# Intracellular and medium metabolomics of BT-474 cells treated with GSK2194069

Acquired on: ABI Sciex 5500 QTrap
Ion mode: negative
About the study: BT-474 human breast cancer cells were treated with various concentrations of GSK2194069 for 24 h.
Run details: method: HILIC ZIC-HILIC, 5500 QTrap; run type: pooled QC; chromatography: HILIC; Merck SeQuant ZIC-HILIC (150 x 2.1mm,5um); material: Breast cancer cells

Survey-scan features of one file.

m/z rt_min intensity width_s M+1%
102.056 6.35 2.6e6 8 -
128.035 6.35 7.9e5 9 -
99.009 6.35 1.9e3 13 -
79.957 6.43 1.5e4 7 -
88.040 6.60 1.2e6 10 -
115.004 6.60 4.5e5 6 -
88.040 6.61 1.7e6 4 -
115.004 6.64 3.4e5 4 -
78.960 6.71 4.0e2 12 -
78.960 6.73 4.1e2 7 -
79.957 6.82 2.0e3 5 -
99.009 6.84 3.4e3 12 -
73.033 6.89 2.3e4 11 -
115.004 7.11 8.4e3 4 -
78.960 7.13 5.0e2 7 -
120.012 7.22 6.2e5 10 -
74.007 7.22 1.8e5 10 -
120.012 7.25 2.5e4 13 -
79.957 7.29 2.0e3 8 -
115.004 7.34 8.2e3 5 -
115.004 7.54 1.6e4 48 -
71.014 7.63 5.1e3 31 -
71.014 8.16 5.4e4 30 -
408.011 8.47 6.3e1 10 -
111.009 8.58 2.0e4 5 -
115.004 8.61 5.9e3 8 -
111.009 12.26 2.1e4 340 -
156.078 12.90 2.0e5 18 -
131.083 12.93 3.2e6 19 -
173.009 13.79 3.1e3 346 -
